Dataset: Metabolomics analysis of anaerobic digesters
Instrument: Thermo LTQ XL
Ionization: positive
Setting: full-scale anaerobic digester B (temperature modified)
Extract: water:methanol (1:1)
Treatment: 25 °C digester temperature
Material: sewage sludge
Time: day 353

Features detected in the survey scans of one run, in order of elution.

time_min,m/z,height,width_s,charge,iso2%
21.62,218.996,9.5e3,8,-,-
21.62,164.127,8.0e3,9,-,-
21.62,328.321,7.9e3,12,-,-
21.63,192.141,5.8e4,344,-,-
21.63,112.896,1.5e4,11,-,-
21.63,288.118,1.1e4,5,-,-
21.65,201.026,1.4e4,8,-,-
21.65,105.042,1.2e4,51,-,-
21.65,194.117,1.1e4,21,-,-
21.66,165.109,3.0e5,4,-,-
21.66,164.079,1.5e4,13,-,-
21.66,83.060,9.0e3,28,-,-
21.68,507.328,1.3e4,32,-,-
21.69,64.015,2.9e5,7,-,-
21.69,326.067,1.4e4,11,-,-
21.69,316.985,1.0e4,8,-,-
21.71,382.028,1.1e4,11,-,-
21.71,372.347,8.4e3,97,-,-
21.72,77.071,8.6e3,16,-,-
21.74,164.103,2.8e4,13,-,-
21.74,124.095,1.3e4,12,-,-
21.77,164.114,6.0e4,5,-,-
21.77,164.140,1.6e4,25,-,-
21.77,325.073,1.5e4,32,-,-
21.77,104.106,1.1e4,33,-,-
21.77,326.068,1.0e4,8,-,-
21.78,241.049,8.6e3,16,-,-
21.80,165.109,3.1e5,10,-,-
21.80,164.079,1.6e4,14,-,-
21.82,81.987,2.8e4,40,-,-
21.82,120.966,2.0e4,12,-,-
21.82,77.004,7.8e3,7,-,-
21.83,83.060,9.4e3,19,-,-
21.83,204.994,8.1e3,11,-,-
21.84,140.001,1.2e5,79,1,-
21.84,150.094,1.5e4,14,-,-
21.84,384.082,9.2e3,47,-,-
21.86,164.103,2.6e4,5,-,-
21.89,286.107,1.8e4,31,-,-
21.92,114.091,1.4e4,26,-,-
21.92,281.188,9.4e3,14,-,-
21.93,243.287,8.4e3,25,-,-
21.96,64.015,2.7e5,5,-,-
21.96,182.031,9.1e3,9,-,-
21.98,268.097,2.4e4,4,-,-
21.98,165.107,2.0e4,46,-,-
21.98,164.080,1.4e4,13,-,-
21.98,146.095,8.8e3,6,-,-
22.00,98.975,8.3e3,8,-,-
22.01,112.896,1.4e4,5,-,-
22.03,165.109,3.5e5,24,-,-
22.03,64.015,2.9e5,19,-,-
22.03,411.322,1.2e4,5,-,-
22.03,378.321,9.0e3,20,-,-
22.04,288.117,1.3e4,29,-,-
22.04,96.921,1.0e4,27,-,-
22.04,289.113,9.8e3,30,-,-
22.06,104.992,1.1e4,18,-,-
22.10,146.093,1.8e4,8,-,-
22.13,77.071,9.7e3,22,-,-
22.13,459.350,9.1e3,35,-,-
22.15,95.024,9.9e3,15,-,-
22.15,166.116,8.6e3,13,-,-
22.15,56.049,8.1e3,34,-,-
22.19,155.087,7.9e3,44,-,-
22.21,164.140,1.3e4,9,-,-
22.21,326.067,1.2e4,63,-,-
22.22,274.273,3.3e4,5,-,-
22.22,164.121,1.7e4,4,-,-
22.22,609.175,9.6e3,5,-,-
22.24,117.113,4.7e4,27,-,-
22.24,164.079,1.0e4,14,-,-
22.28,164.105,5.4e4,14,-,-
22.28,224.128,9.2e3,43,-,-
22.34,165.109,3.2e5,8,-,-
22.36,178.125,1.8e4,5,-,-
22.37,83.060,9.4e3,10,-,-
22.37,463.305,7.9e3,11,-,-
22.39,123.091,3.6e5,11,-,-
22.39,164.106,6.8e4,6,-,-
22.39,325.072,1.5e4,9,-,-
22.39,146.095,1.5e4,19,-,-
22.42,64.015,2.6e5,12,-,-
22.42,60.057,1.0e4,40,-,-
22.43,165.109,2.9e5,5,-,-
22.43,146.099,1.1e4,65,-,-
22.43,204.994,8.5e3,37,-,-
22.45,268.097,2.5e4,4,-,-
22.45,146.093,1.8e4,17,-,-
22.45,328.320,9.0e3,14,-,-
22.46,590.424,9.1e3,14,-,-
22.48,117.113,4.5e4,25,-,-
22.48,81.987,2.4e4,33,-,-
22.49,165.109,3.2e5,7,-,-
22.49,164.106,8.7e4,6,-,-
22.51,164.140,1.6e4,15,-,-
22.51,449.215,1.0e4,10,-,-
22.51,609.175,8.0e3,9,-,-
22.54,242.284,3.4e4,83,1,-
22.54,59.060,3.1e4,4,-,-
22.54,459.350,9.1e3,18,-,-
22.54,482.404,9.0e3,43,-,-
22.55,166.114,1.8e4,21,-,-
22.57,64.015,2.8e5,6,-,-
22.57,288.117,1.2e4,9,-,-
22.61,64.015,2.3e5,9,-,-
22.61,124.095,9.2e3,13,-,-
22.63,104.992,1.1e4,27,-,-
22.64,60.044,3.8e5,8,-,-
22.64,120.966,2.2e4,24,-,-
22.66,165.109,3.0e5,5,1,-
22.66,268.102,1.1e4,22,-,-
22.66,378.321,9.3e3,27,-,-
22.67,114.091,2.0e4,43,-,-
22.67,286.107,1.6e4,28,-,-
22.67,151.096,1.1e4,5,-,-
22.69,178.125,2.7e4,34,-,-
22.70,123.091,3.9e5,13,-,-
22.73,287.116,1.0e5,34,-,-
22.73,56.049,9.3e3,19,-,-
22.75,286.107,1.4e4,14,-,-
22.81,165.109,3.4e5,10,-,-
22.81,101.070,8.2e4,68,-,-
22.81,88.075,7.6e4,197,-,-
22.81,419.276,1.9e4,44,-,-
22.81,242.087,1.1e4,54,-,-
22.81,224.128,9.5e3,70,-,-
22.82,164.114,6.6e4,10,1,-
22.85,60.044,3.7e5,6,-,-
22.87,64.015,2.2e5,5,-,-
22.88,146.094,3.1e4,5,-,-
22.88,503.376,2.0e4,4,-,-
22.88,66.150,1.5e4,48,-,-
22.88,104.992,1.5e4,19,-,-
22.88,455.346,1.5e4,5,-,-
22.88,438.378,1.4e4,7,-,-
22.88,83.060,1.2e4,34,-,-
22.88,326.068,1.2e4,16,-,-
22.88,105.042,1.2e4,33,-,-
22.88,77.071,1.2e4,6,-,-
22.88,194.741,1.2e4,39,-,-
22.88,96.921,1.1e4,57,-,-
22.88,114.892,1.0e4,26,-,-
22.88,263.178,9.7e3,17,-,-
22.88,139.990,8.8e3,12,-,-
22.90,124.086,1.1e4,10,-,-
22.91,112.895,3.2e4,23,-,-
22.91,268.102,1.4e4,16,-,-
22.91,325.072,1.3e4,21,-,-
22.93,182.031,8.2e3,49,-,-
22.98,482.404,7.8e3,51,-,-
23.01,165.109,3.0e5,9,-,-
23.01,449.216,1.3e4,15,-,-
23.02,123.091,3.2e5,10,-,-
23.02,114.091,1.5e4,12,-,-
23.05,286.118,2.8e4,3,-,-
23.05,325.072,1.4e4,16,-,-
23.05,204.995,8.5e3,12,-,-
23.08,286.108,1.6e4,12,-,-
23.08,164.100,1.3e4,16,-,-
23.08,81.044,9.7e3,55,-,-
23.10,164.139,1.2e4,9,-,-
23.14,163.968,9.7e3,10,-,-
23.14,463.305,8.4e3,6,-,-
23.16,146.094,1.9e4,6,-,-
23.17,123.091,3.4e5,11,-,-
23.17,222.163,1.3e4,81,-,-
23.17,150.094,9.5e3,31,-,-
23.19,112.895,2.1e4,15,-,-
23.19,411.321,1.4e4,29,-,-
23.19,104.107,9.3e3,19,-,-
23.20,212.086,1.5e4,32,-,-
23.20,146.093,1.4e4,7,-,-
23.22,164.079,1.5e4,35,-,-
23.22,286.106,1.1e4,36,-,-
23.23,64.015,2.3e5,14,-,-
23.23,166.116,8.7e3,30,-,-
23.25,199.039,1.4e4,23,-,-
23.25,567.328,1.1e4,18,-,-
23.25,204.141,1.1e4,22,-,-
23.25,243.287,8.1e3,15,-,-
23.26,114.091,1.4e4,17,-,-
23.28,118.086,1.1e5,92,1,-
23.29,81.987,2.2e4,20,-,-
23.29,288.117,1.0e4,48,-,-
23.31,325.072,1.3e4,11,-,-
23.34,164.107,5.3e4,4,-,-
23.34,164.115,2.6e4,5,-,-
23.34,178.125,2.0e4,12,-,-
23.34,95.060,9.8e3,25,-,-
23.35,56.049,7.9e3,11,-,-
23.38,281.189,1.0e4,12,-,-
23.38,96.921,7.8e3,8,-,-
23.40,114.091,2.0e4,26,-,-
23.40,124.095,8.2e3,7,-,-
23.40,151.096,8.2e3,38,-,-
23.43,112.895,2.6e4,18,-,-
23.46,60.044,3.4e5,6,-,-
23.46,268.098,1.3e4,25,-,-
23.47,325.073,1.3e4,13,-,-
